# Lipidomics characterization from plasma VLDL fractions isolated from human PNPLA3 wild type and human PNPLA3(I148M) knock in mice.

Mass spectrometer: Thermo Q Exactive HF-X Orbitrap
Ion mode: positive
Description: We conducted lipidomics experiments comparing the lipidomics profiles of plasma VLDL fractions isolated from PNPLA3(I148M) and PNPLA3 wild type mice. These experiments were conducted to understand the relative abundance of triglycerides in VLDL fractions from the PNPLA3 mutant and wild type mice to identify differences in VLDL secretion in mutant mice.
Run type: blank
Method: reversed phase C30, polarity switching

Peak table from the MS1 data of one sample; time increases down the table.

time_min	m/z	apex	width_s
12.87	778.5557	2.3e5	14
12.87	356.2850	1.7e5	12
12.87	512.3011	1.3e5	18
12.87	283.2127	1.2e5	21
12.89	725.5184	4.6e5	21
12.89	859.7612	1.6e5	6
12.89	673.5293	1.5e5	12
12.89	266.1965	1.4e5	14
12.89	664.6425	1.2e5	4
12.90	792.5427	4.3e5	19
12.90	737.5100	3.3e5	18
12.90	702.4131	2.6e5	18
12.90	799.4783	1.7e5	14
12.90	496.3847	1.6e5	9
12.90	519.4895	1.5e5	13
12.90	230.1751	1.3e5	21
12.90	814.7135	1.2e5	9
12.91	666.4639	3.5e5	23
12.91	260.1352	1.6e5	27
12.91	293.2696	1.6e5	62
12.91	258.1561	1.3e5	15
12.91	265.2384	1.3e5	18
12.93	733.5072	3.8e5	19
12.93	736.5431	3.3e5	18
12.93	689.5243	1.9e5	33
12.93	683.4905	1.8e5	14
12.93	256.1906	1.7e5	8
12.93	480.4596	1.5e5	6
12.94	833.5695	4.0e5	19
12.94	722.5016	3.9e5	17
12.94	1371.0557	2.0e5	8
12.94	224.8384	1.8e5	42
12.94	820.5985	1.3e5	13
12.96	1347.8836	4.8e5	16
12.96	765.5380	2.9e5	19
12.96	576.5149	1.6e5	12
12.96	248.1351	1.5e5	36
12.96	226.1295	1.5e5	11
12.96	759.6745	1.4e5	5
12.96	429.3185	1.3e5	6
12.97	802.4976	4.7e5	23
12.97	722.5294	3.3e5	15
12.97	819.5540	3.1e5	20
12.97	608.3940	2.6e5	19
12.97	734.5106	2.1e5	15
12.97	313.1617	1.7e5	19
12.97	239.0800	1.6e5	10
12.99	699.6404	3.3e5	21
12.99	721.6222	2.6e5	16
12.99	793.5453	2.5e5	15
12.99	523.5104	2.0e5	131
12.99	1070.7554	1.7e5	17
12.99	747.6800	1.5e5	7
12.99	294.9389	1.4e5	5
13.00	231.1200	1.6e5	15
13.02	633.6297	2.1e5	28
13.02	452.3579	1.8e5	75
13.02	685.2041	1.7e5	7
13.02	289.1619	1.4e5	4
13.03	222.1347	1.4e5	11
13.03	220.9346	1.4e5	7
13.05	605.5447	2.4e5	106
13.05	606.6023	1.5e5	16
13.05	277.0691	1.4e5	10
13.05	297.2034	1.3e5	8
13.05	283.1875	1.3e5	7
13.06	754.5263	1.6e5	4
13.06	751.6320	1.5e5	8
13.06	208.1331	1.2e5	10
13.08	453.3250	2.5e5	172
13.08	323.1453	1.6e5	29
13.08	504.4974	1.4e5	26
13.08	214.1801	1.4e5	12
13.08	323.1825	1.3e5	5
13.08	245.1721	1.3e5	6
13.08	229.1046	1.3e5	14
13.09	243.1564	2.6e5	350
13.09	260.1352	1.7e5	7
13.09	476.3063	1.3e5	15
13.10	256.1540	1.5e5	28
13.10	356.9090	1.5e5	31
13.10	265.0907	1.5e5	15
13.12	775.6946	1.3e5	9
13.12	280.1759	1.3e5	11
13.12	203.1502	1.3e5	6
13.13	385.2924	1.7e5	109
13.13	204.1173	1.7e5	51
13.13	231.1591	1.6e5	26
13.13	280.0966	1.3e5	8
13.13	216.1457	1.2e5	10
13.15	255.1448	1.6e5	12
13.15	266.1472	1.4e5	20
13.15	233.1535	1.3e5	8
13.16	339.1388	2.0e5	135
13.16	322.1861	1.4e5	6
13.18	999.8702	1.6e5	5
13.18	517.5095	1.6e5	17
13.18	537.5019	1.4e5	6
13.19	224.1500	1.3e5	6
13.21	551.2407	1.5e5	4
